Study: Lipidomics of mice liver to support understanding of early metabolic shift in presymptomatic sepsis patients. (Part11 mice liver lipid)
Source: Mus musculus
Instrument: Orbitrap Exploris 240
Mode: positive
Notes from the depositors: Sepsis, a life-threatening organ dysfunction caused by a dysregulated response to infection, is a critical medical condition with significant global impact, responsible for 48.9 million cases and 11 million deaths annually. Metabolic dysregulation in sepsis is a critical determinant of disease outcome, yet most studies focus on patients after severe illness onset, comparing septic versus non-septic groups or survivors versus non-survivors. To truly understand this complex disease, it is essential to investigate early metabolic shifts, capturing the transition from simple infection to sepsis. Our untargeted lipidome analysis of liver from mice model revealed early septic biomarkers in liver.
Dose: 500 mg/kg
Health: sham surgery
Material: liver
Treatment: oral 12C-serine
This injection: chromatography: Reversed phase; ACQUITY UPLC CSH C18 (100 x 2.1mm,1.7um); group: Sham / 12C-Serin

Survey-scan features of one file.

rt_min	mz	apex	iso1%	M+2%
7.63	778.546	2.6e6	-	-
7.63	1190.820	2.1e6	-	-
7.64	780.551	4.0e7	46	-
7.64	769.557	4.5e6	118	-
7.64	1159.831	3.5e6	-	-
7.64	781.055	2.5e6	-	-
7.64	843.524	1.9e6	-	-
7.65	796.524	9.1e6	53	21
7.65	1182.333	2.3e6	110	-
7.65	848.542	1.7e6	-	-
7.65	690.509	1.6e6	65	-
7.66	1183.328	1.9e6	80	-
7.69	1161.851	1.3e6	-	-
7.79	806.567	2.8e7	49	-
7.79	822.540	7.2e6	42	23
7.79	784.707	1.6e6	46	-
7.80	785.492	2.5e6	-	-
7.80	795.572	1.3e6	-	-
7.81	820.585	1.7e7	56	16
7.82	784.585	6.6e8	49	13
7.82	762.504	7.4e6	-	-
7.82	816.553	1.8e6	56	-
7.84	740.522	2.1e8	45	12
7.84	834.600	2.0e7	56	16
7.84	813.610	1.6e6	53	-
7.84	782.030	1.3e6	-	-
7.85	1480.038	7.1e6	91	47
7.86	763.508	3.1e6	-	-
7.86	778.473	1.9e6	38	-
7.87	720.553	4.0e6	45	15
7.90	794.567	1.3e6	-	-
7.97	792.591	2.9e6	52	-
8.03	744.554	1.3e6	45	-
8.06	839.627	1.5e6	56	16
8.07	788.520	6.9e6	49	-
8.08	906.606	2.8e6	52	15
8.09	766.538	1.5e8	47	12
8.09	796.585	1.9e7	46	13
8.09	834.600	7.0e6	55	17
8.09	804.490	1.9e6	49	19
8.11	753.613	5.8e7	46	12
8.11	775.595	2.9e6	52	15
8.12	752.607	4.0e6	-	-
8.12	818.607	2.8e6	-	-
8.13	1482.053	2.4e6	82	48
8.15	808.584	3.5e7	51	-
8.15	810.599	3.2e7	49	-
8.15	202.078	4.2e6	13	-
8.15	830.566	2.1e6	54	-
8.15	819.609	1.4e6	-	-
8.16	716.522	7.5e7	42	11
8.16	1432.037	1.7e6	80	50
8.17	784.585	3.8e8	48	14
8.17	806.567	2.2e7	50	-
8.17	746.569	1.5e7	46	13
8.17	766.575	4.8e6	58	13
8.17	738.505	3.5e6	39	-
8.17	792.552	2.2e6	58	-
8.19	822.540	5.2e6	53	23
8.24	748.528	4.2e6	43	13
8.41	778.538	1.8e6	52	-
8.42	796.585	2.3e7	49	15
8.43	742.538	3.9e7	45	12
8.43	810.600	3.6e7	51	14
8.43	772.585	1.2e7	49	14
8.43	764.520	2.7e6	45	-
8.43	818.566	1.7e6	50	15
8.43	792.553	1.6e6	53	-
8.44	832.582	2.7e6	56	-
8.52	822.601	1.3e6	56	18
8.62	768.590	3.3e6	49	13
8.66	766.538	3.6e6	46	-
8.77	772.585	1.3e7	49	13
8.81	794.606	4.0e6	50	12
8.89	632.525	1.4e6	-	-
8.94	724.528	6.1e6	46	12
8.96	810.601	1.1e7	52	15
8.96	798.601	2.5e6	49	-
9.00	731.606	2.2e6	49	17
9.00	744.590	1.6e6	50	14
9.01	834.600	2.3e8	53	16
9.01	856.583	1.3e7	57	16
9.01	872.556	3.4e6	55	23
9.03	754.538	4.3e6	-	-
9.06	755.542	2.0e6	-	-
9.06	769.557	1.7e6	31	-
9.07	202.078	2.1e6	-	-
9.08	756.551	4.5e6	41	-
9.08	750.543	2.0e6	54	19
9.09	734.569	8.2e7	44	12
9.09	768.553	3.7e6	-	-
9.11	860.616	6.9e6	60	-
9.30	812.606	1.4e6	-	-
9.34	810.601	9.5e6	50	-
9.38	687.497	1.7e6	52	-
9.38	703.469	1.6e6	51	-
9.39	780.561	1.4e6	30	-
9.40	682.541	4.4e6	-	-
9.41	798.541	8.4e6	51	21
9.41	844.536	2.5e6	-	-
